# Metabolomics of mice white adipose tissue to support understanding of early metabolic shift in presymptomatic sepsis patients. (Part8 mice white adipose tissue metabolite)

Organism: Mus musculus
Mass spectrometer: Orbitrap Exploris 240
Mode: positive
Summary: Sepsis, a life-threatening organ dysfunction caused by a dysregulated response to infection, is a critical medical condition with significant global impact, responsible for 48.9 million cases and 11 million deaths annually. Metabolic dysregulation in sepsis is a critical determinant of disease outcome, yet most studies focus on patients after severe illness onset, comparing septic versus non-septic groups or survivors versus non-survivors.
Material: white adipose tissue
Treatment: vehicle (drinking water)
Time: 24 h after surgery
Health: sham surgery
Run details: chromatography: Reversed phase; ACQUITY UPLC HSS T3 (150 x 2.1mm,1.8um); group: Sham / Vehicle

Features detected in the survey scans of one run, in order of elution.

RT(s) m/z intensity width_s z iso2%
556 201.185 3.1e5 4 - -
556 746.667 3.1e5 8 - -
556 372.347 2.7e5 3 - -
556 746.404 2.6e5 8 - -
556 332.261 2.6e5 3 - -
556 746.827 2.6e5 4 - -
556 788.037 2.4e5 10 - -
556 834.160 2.4e5 7 - -
556 81.070 2.2e5 16 - -
556 315.234 2.0e5 3 - -
556 337.216 1.8e5 4 - -
556 377.253 1.7e5 5 - -
556 226.217 1.6e5 5 - -
556 123.092 1.1e5 181 - -
557 637.970 2.2e5 18 - -
557 215.201 2.1e5 3 - -
557 237.149 2.1e5 4 - -
557 787.815 1.6e5 13 - -
557 317.248 1.4e5 3 - -
558 503.205 4.2e5 4 - -
558 385.293 3.9e5 4 - -
558 746.562 2.4e5 9 - -
558 655.512 2.4e5 5 - -
558 394.352 2.0e5 5 - -
558 746.456 1.6e5 5 - -
558 587.366 1.2e5 7 - -
558 481.223 1.1e5 3 - -
558 233.190 3.5e5 4 - -
559 257.247 1.2e5 5 - -
560 373.306 6.2e5 4 1 -
560 238.099 1.0e5 12 - -
560 499.313 9.4e4 6 - -
560 472.781 9.3e4 4 - -
560 645.466 1.6e5 12 - -
560 787.869 1.4e5 5 - -
560 600.698 9.9e4 4 - -
560 121.101 9.6e4 5 - -
561 214.216 1.7e5 3 - -
561 387.274 5.9e5 8 1 -
561 438.379 1.2e5 6 - -
561 366.864 1.0e5 17 - -
561 413.266 1.0e5 3 - -
561 520.333 9.5e4 5 - -
561 282.883 9.3e4 7 - -
561 654.259 8.4e4 7 - -
561 221.117 8.2e4 4 - -
562 429.319 6.4e5 4 - -
562 531.257 4.9e5 3 1 -
562 407.337 2.0e5 4 - -
562 513.322 9.3e4 6 - -
562 236.072 8.2e4 6 - -
562 239.201 8.2e4 5 - -
563 637.468 2.4e5 21 - -
563 115.039 1.1e5 3 - -
563 371.315 1.9e5 35 - -
563 395.277 1.9e5 5 - -
563 623.453 1.8e5 10 - -
563 355.285 1.7e5 6 - -
564 378.813 1.2e5 7 - -
564 783.574 1.1e5 13 - -
564 188.128 9.3e4 8 - -
564 153.127 8.4e4 7 - -
565 253.216 2.4e5 5 - -
565 557.348 1.2e5 10 - -
565 763.471 1.1e5 4 - -
565 491.309 8.3e4 5 - -
565 420.318 8.3e4 5 - -
565 255.158 8.1e4 8 - -
565 421.309 1.5e5 10 - -
565 443.241 1.4e5 7 - -
565 385.312 1.2e5 8 - -
565 296.899 1.1e5 10 - -
565 623.954 1.0e5 10 - -
565 686.440 1.0e5 7 - -
565 144.066 8.3e4 7 - -
566 271.190 5.2e5 3 - -
566 267.268 4.3e5 11 - -
566 288.217 2.7e5 3 - -
566 473.345 2.7e5 3 - -
566 416.354 2.2e5 11 - -
566 293.173 1.8e5 4 - -
566 413.251 1.5e5 3 - -
566 459.240 1.4e5 7 - -
566 115.075 1.3e5 20 - -
566 277.180 8.6e4 10 - -
567 741.458 1.5e5 10 2 -
567 401.342 1.5e5 9 - -
567 408.297 1.3e5 5 - -
567 373.259 1.2e5 3 - -
567 297.242 8.4e4 4 - -
567 697.432 5.1e5 5 2 -
567 393.309 5.0e5 4 1 -
567 344.226 3.3e5 9 - -
567 719.445 2.7e5 8 2 -
567 298.274 1.3e5 3 - -
567 349.181 1.2e5 5 - -
567 285.279 1.0e5 5 - -
567 275.258 9.5e4 20 - -
567 150.027 8.5e4 5 - -
568 402.339 4.6e5 10 1 -
568 364.227 2.3e5 4 - -
568 179.107 1.2e5 18 - -
568 381.330 1.2e5 7 - -
568 359.345 1.1e5 7 - -
569 223.169 1.2e5 20 - -
569 70.065 8.0e4 9 - -
570 491.308 1.1e5 15 - -
570 392.288 9.9e4 13 - -
570 291.195 9.2e4 5 - -
570 163.112 9.0e4 5 - -
570 290.926 8.8e4 5 - -
571 615.456 2.9e5 16 2 -
571 704.515 1.4e5 3 - -
571 660.490 2.0e5 4 - -
571 684.203 7.9e4 6 - -
572 616.462 3.2e5 5 - -
572 601.440 1.7e5 11 2 -
572 327.078 1.2e5 69 - -
572 206.089 9.3e4 4 - -
573 572.437 2.6e5 4 - -
573 434.276 1.5e5 7 - -
573 395.277 1.5e5 3 - -
573 355.285 1.3e5 5 - -
573 409.329 8.1e4 10 - -
573 135.117 7.9e4 7 - -
573 269.209 3.2e5 4 - -
573 264.253 2.7e5 3 - -
573 361.222 2.5e5 4 - -
573 280.225 2.1e5 6 - -
573 298.310 1.0e5 4 - -
573 143.070 8.0e4 6 - -
573 257.248 6.6e4 6 - -
574 484.384 5.0e5 3 - -
574 528.411 3.4e5 4 - -
574 408.253 1.6e5 9 - -
574 513.321 1.2e5 12 - -
574 120.102 1.0e5 17 - -
574 221.117 9.1e4 8 - -
575 440.358 5.2e5 4 - -
575 579.426 1.7e5 12 - -
575 277.179 9.4e4 6 - -
575 84.044 7.9e4 12 - -
575 335.279 6.4e5 4 - -
575 284.331 5.6e5 6 1 -
575 352.306 5.6e5 4 1 -
575 600.468 5.5e5 5 1 -
575 433.274 3.8e5 9 2 -
575 494.324 2.7e5 3 - -
575 313.235 9.5e4 3 - -
575 600.698 8.8e4 31 - -
576 411.262 1.1e5 3 - -
576 469.293 1.1e5 6 - -
576 579.361 8.0e4 6 - -
577 330.337 5.6e5 4 - -
577 936.568 5.5e5 9 1 -
577 87.077 2.2e5 18 - -
577 370.331 1.0e5 3 - -
577 267.195 8.5e4 13 - -
577 724.451 4.4e5 4 1 -
577 644.494 2.2e5 5 - -
577 341.172 2.0e5 5 - -
577 298.274 1.5e5 6 - -
577 280.263 1.2e5 5 - -
577 468.788 1.1e5 3 - -
577 235.206 1.0e5 3 - -
577 293.209 9.0e4 3 - -
577 253.179 8.3e4 5 - -
577 139.075 7.8e4 14 - -
577 287.149 7.2e4 7 - -
578 105.070 9.9e4 3 - -
579 579.928 1.1e5 9 - -
579 272.258 8.2e4 3 - -
579 535.335 7.5e4 3 - -
579 387.274 2.5e5 5 - -
579 241.216 2.1e5 6 - -
579 452.280 1.9e5 11 - -
579 768.476 1.8e5 4 - -
579 320.243 1.8e5 9 - -
579 355.285 1.3e5 3 - -
579 298.347 1.1e5 5 - -
579 438.379 7.5e4 11 - -
579 86.060 7.1e4 3 - -
580 395.277 1.6e5 3 - -
580 744.454 1.3e5 5 - -
580 255.158 7.3e4 8 - -
581 375.290 4.6e5 4 2 -
581 199.133 2.4e5 5 - -
581 593.944 1.9e5 16 - -
581 366.777 1.3e5 3 - -
581 443.240 1.2e5 4 - -
581 364.834 9.5e4 7 - -
581 139.112 2.7e5 4 - -
581 227.164 1.9e5 12 - -
581 332.279 1.2e5 5 - -
581 109.065 6.9e4 7 - -
582 397.304 3.7e5 5 2 -
582 541.335 1.3e5 9 - -
582 301.216 1.2e5 3 - -
583 557.915 1.3e5 8 - -
583 441.330 2.2e5 4 - -
583 419.818 1.2e5 3 2 -
583 246.862 8.7e4 36 - -
583 267.231 8.2e4 60 - -
583 187.133 7.3e4 9 - -
584 540.332 3.3e5 10 - -
584 593.442 2.4e5 22 - -
584 287.238 1.3e5 5 - -
584 172.170 8.4e4 8 - -
584 99.080 7.9e4 113 - -
584 253.143 7.4e4 34 - -
584 584.358 5.9e5 9 1 -
584 372.347 4.2e5 3 - -
584 496.306 2.4e5 10 - -
584 325.178 2.4e5 7 - -
584 177.112 1.8e5 5 - -
584 557.413 1.4e5 10 - -
584 70.073 9.9e4 47 - -
584 694.496 8.7e4 9 - -
584 472.781 8.5e4 21 - -
584 127.112 8.1e4 12 - -
584 103.050 7.8e4 15 - -
585 449.318 2.8e5 4 - -
585 394.329 2.5e5 3 - -
585 391.314 1.3e5 3 - -
585 481.817 8.4e4 17 - -
585 103.075 7.6e4 24 - -
585 127.075 7.6e4 6 - -
585 98.079 6.9e4 11 - -
586 479.371 8.9e4 9 - -
586 163.075 7.7e4 11 - -
586 137.096 9.2e4 21 - -
587 343.296 2.2e5 9 - -
587 526.431 7.1e4 5 - -
587 206.988 5.8e4 7 - -
588 267.194 1.6e5 5 - -
588 467.875 8.5e4 70 - -
588 326.147 6.7e4 9 - -
588 406.121 2.7e5 4 - -
588 535.335 9.8e4 24 - -
588 323.916 7.5e4 8 - -
588 556.442 7.3e4 3 - -
589 227.200 2.8e5 5 - -
589 291.195 8.6e4 30 - -
589 482.405 8.6e4 7 - -
589 111.080 8.0e4 7 - -
589 85.101 7.1e4 6 - -
589 434.852 7.0e4 4 - -
589 233.175 5.8e4 7 - -
589 123.055 5.5e4 4 - -
590 209.190 1.5e5 13 - -
590 244.227 1.1e5 18 - -
590 244.191 9.8e4 17 - -
590 238.099 9.6e4 33 - -
590 316.285 7.5e4 6 - -
590 199.126 7.3e4 12 - -
590 281.210 5.7e4 3 - -
590 144.983 5.6e4 4 - -
590 587.868 7.2e4 6 - -
590 549.507 5.6e4 8 - -
591 571.429 2.5e5 19 - -
591 535.400 1.3e5 11 2 -
591 299.221 1.1e5 3 - -
591 135.117 7.8e4 32 - -
591 97.101 6.3e4 12 - -
591 573.358 5.9e4 8 - -
592 214.217 2.4e5 3 - -
592 383.141 2.3e5 4 - -
592 240.232 1.0e5 6 - -
592 257.247 9.9e4 22 - -
592 339.214 9.5e4 3 - -
592 113.096 6.6e4 9 - -
592 380.301 6.2e4 8 - -
592 197.117 5.7e4 7 - -
592 491.309 9.3e4 11 - -
592 440.268 7.1e4 19 - -
593 189.112 1.3e5 9 - -
593 557.348 1.1e5 22 - -
593 572.433 7.8e4 10 - -
593 255.158 7.2e4 10 - -
593 300.290 7.2e4 13 - -
594 301.238 1.4e5 3 - -
594 225.185 7.4e4 27 - -
594 518.813 6.5e4 7 - -
594 499.816 6.4e4 5 - -
594 624.236 6.4e4 7 - -
594 153.127 6.4e4 4 - -
594 143.070 7.1e4 19 - -
594 315.134 6.9e4 11 - -
594 315.253 6.5e4 10 - -
594 139.075 5.9e4 5 - -
594 337.272 5.9e4 3 - -
595 289.237 1.7e5 5 - -
595 311.219 1.2e5 6 - -
595 355.246 8.7e4 4 - -
595 233.190 7.5e4 10 - -
595 177.956 6.4e4 7 - -
596 513.387 1.0e5 11 - -
596 579.362 8.1e4 6 - -
596 237.185 7.7e4 28 - -
596 287.149 7.5e4 10 - -
596 256.300 6.9e4 8 - -
597 285.242 3.5e5 8 - -
597 412.378 1.9e5 5 - -
597 127.112 1.3e5 11 - -
597 237.221 8.8e4 6 - -
597 183.138 8.1e4 36 - -
597 507.793 6.9e4 10 - -
597 446.801 6.8e4 8 - -
597 308.280 6.5e4 5 - -
597 187.096 6.3e4 15 - -
597 469.329 6.1e4 5 - -
598 329.211 1.8e5 5 - -
598 276.290 1.7e5 4 - -
598 571.931 1.4e5 21 - -
598 356.352 1.4e5 4 - -
598 614.448 1.1e5 3 - -
598 281.912 8.6e4 16 - -
598 295.226 8.2e4 5 - -
598 213.185 7.5e4 23 - -
598 631.894 7.3e4 7 - -
598 570.421 1.7e5 4 - -
598 243.195 1.7e5 10 - -
598 85.101 7.9e4 8 - -
598 528.768 7.3e4 21 - -
598 172.170 7.0e4 18 - -
598 150.112 6.6e4 5 - -
599 167.055 1.5e5 3 - -
599 526.395 1.4e5 3 - -
599 568.342 8.8e4 3 - -
599 518.813 6.8e4 9 - -
599 369.384 6.1e4 11 - -
599 200.164 5.8e4 9 - -
600 371.101 4.4e5 4 1 -
600 480.157 3.4e5 4 1 31
600 445.120 3.1e5 4 1 -
600 297.082 3.1e5 4 - -
600 223.064 2.3e5 4 - -
600 438.343 1.3e5 3 - -
600 482.369 1.1e5 5 - -
600 70.065 8.8e4 50 - -
600 215.126 7.2e4 14 - -
600 287.149 9.0e4 72 - -
600 131.070 8.2e4 128 - -
600 270.279 7.0e4 9 - -
601 87.077 2.3e5 9 - -
601 361.222 9.3e4 32 - -
601 285.298 8.5e4 53 - -
601 144.983 8.1e4 58 - -
601 380.337 6.8e4 18 - -
601 287.269 6.4e4 10 - -
602 544.340 5.8e5 4 1 -
602 542.322 1.8e5 4 - -
602 495.224 7.2e4 53 - -
602 197.117 6.8e4 14 - -
602 139.075 6.7e4 17 - -
602 230.183 5.9e4 9 - -
603 353.230 3.3e5 9 - -
603 294.240 2.7e5 5 - -
603 400.342 1.6e5 4 - -
603 367.251 1.6e5 5 - -
603 358.241 1.5e5 5 - -
603 549.918 1.3e5 22 - -
603 183.174 9.0e4 49 - -
603 491.374 8.5e4 11 - -
603 197.154 8.1e4 30 - -
603 174.962 6.9e4 11 - -
603 207.159 6.4e4 7 - -
603 135.102 6.2e4 15 - -
604 548.452 1.1e5 71 - -
604 348.275 9.3e4 10 - -
604 649.303 7.4e4 51 - -
604 337.272 7.2e4 13 - -
604 359.243 9.6e4 64 - -
604 398.232 9.5e4 3 - -
604 716.437 6.8e4 15 - -
604 249.206 6.8e4 17 - -
604 609.881 6.8e4 13 - -
604 199.133 6.5e4 6 - -
604 127.075 6.3e4 14 - -
606 549.416 2.1e5 20 - -
606 309.240 1.2e5 24 - -
606 125.032 7.5e4 47 - -
606 144.066 8.1e4 47 - -
606 469.329 5.8e4 7 - -
607 326.147 6.3e4 13 - -
607 175.036 6.2e4 5 - -
607 573.359 5.5e4 6 - -
608 526.431 7.9e4 17 - -
608 207.174 6.5e4 9 - -
608 369.384 6.0e4 3 - -
608 360.363 1.9e5 4 - -
608 511.327 7.7e4 7 - -
608 268.227 7.4e4 16 - -
608 507.793 7.2e4 3 - -
608 470.812 5.7e4 5 - -
609 321.240 1.3e5 12 - -
609 239.200 8.8e4 7 - -
609 481.817 7.8e4 11 - -
609 434.852 7.1e4 9 - -
609 89.964 6.8e4 25 - -
